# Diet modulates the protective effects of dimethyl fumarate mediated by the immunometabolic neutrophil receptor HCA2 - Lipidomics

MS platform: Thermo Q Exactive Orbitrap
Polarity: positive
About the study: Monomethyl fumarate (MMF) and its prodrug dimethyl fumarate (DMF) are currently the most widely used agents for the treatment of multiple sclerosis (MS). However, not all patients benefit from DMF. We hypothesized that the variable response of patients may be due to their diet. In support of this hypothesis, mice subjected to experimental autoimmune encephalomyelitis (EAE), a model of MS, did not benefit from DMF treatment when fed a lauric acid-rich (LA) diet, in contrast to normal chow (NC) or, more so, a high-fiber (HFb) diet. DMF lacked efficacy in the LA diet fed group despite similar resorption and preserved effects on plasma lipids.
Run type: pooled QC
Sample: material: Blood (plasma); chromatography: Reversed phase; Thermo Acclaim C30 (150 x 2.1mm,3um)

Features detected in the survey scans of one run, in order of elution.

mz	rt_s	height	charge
794.491	435	8.2e5	1
1169.714	435	5.8e5	1
634.480	435	5.5e5	1
597.487	435	3.2e5	-
880.584	435	3.2e5	1
1452.816	435	2.9e5	1
647.503	435	2.9e5	-
1090.745	435	1.9e5	2
962.511	435	1.9e5	1
813.535	435	1.7e5	-
553.389	437	5.5e5	1
1430.835	437	4.6e5	1
1083.714	437	3.2e5	1
1191.696	437	2.2e5	-
531.407	437	2.2e5	-
742.478	437	1.9e5	-
1175.701	437	1.7e5	-
776.519	439	8.7e6	1
1105.696	439	3.7e5	1
1153.720	439	3.5e5	-
792.493	439	3.2e5	1
1243.750	439	2.8e5	1
980.484	439	2.1e5	-
1048.472	439	1.9e5	-
1398.813	439	1.8e5	-
844.506	440	1.6e6	1
694.523	440	7.1e5	1
733.174	440	4.1e5	3
861.495	440	4.0e5	-
912.493	440	3.5e5	1
654.530	440	1.9e5	-
718.499	442	4.7e5	3
829.679	442	4.4e5	-
850.593	442	3.3e5	-
1068.731	442	2.5e5	2
858.524	442	2.1e5	-
762.504	444	3.3e5	-
812.521	444	2.5e5	-
1212.789	444	1.9e5	-
892.581	444	1.8e5	2
888.620	444	1.8e5	-
920.537	446	3.7e6	1
774.563	446	3.4e6	1
924.268	446	1.4e6	-
925.269	446	1.3e6	1
796.545	446	9.1e5	1
830.650	446	7.4e5	1
937.527	446	7.2e5	-
988.525	446	6.9e5	1
830.676	446	4.4e5	-
590.480	446	4.4e5	-
1056.513	446	3.4e5	1
1124.502	446	3.1e5	-
889.619	446	2.8e5	1
839.602	446	2.3e5	1
1607.079	446	2.2e5	-
862.495	446	2.0e5	-
634.445	446	2.0e5	-
870.521	448	3.2e6	1
630.446	448	2.3e6	1
868.523	448	1.1e6	1
818.508	448	8.9e5	1
1632.092	448	8.3e5	1
887.511	448	6.0e5	-
1611.114	448	5.9e5	-
1683.114	448	4.7e5	-
1046.719	448	4.6e5	2
703.824	448	4.2e5	3
1217.814	448	3.3e5	-
910.508	448	3.2e5	1
764.517	448	3.1e5	-
860.491	448	3.0e5	-
1074.481	448	3.0e5	-
777.585	448	2.8e5	1
704.826	448	2.2e5	-
612.462	448	2.1e5	-
936.610	448	2.1e5	-
590.454	448	2.0e5	-
934.553	448	1.7e5	-
727.574	451	1.9e6	1
768.493	451	1.2e6	1
742.536	451	9.3e5	1
677.558	451	8.8e5	1
1582.079	451	8.3e5	1
1510.078	451	6.8e5	1
1532.064	451	6.2e5	1
749.555	451	5.9e5	1
938.508	451	5.7e5	1
1460.069	451	5.1e5	-
1482.046	451	4.9e5	1
810.477	451	3.9e5	1
1006.496	451	3.7e5	1
760.199	451	3.6e5	1
689.148	451	3.4e5	3
834.523	451	3.3e5	-
1024.468	451	3.2e5	-
573.487	451	3.2e5	1
848.574	451	3.1e5	1
699.540	451	3.1e5	-
810.593	451	2.1e5	-
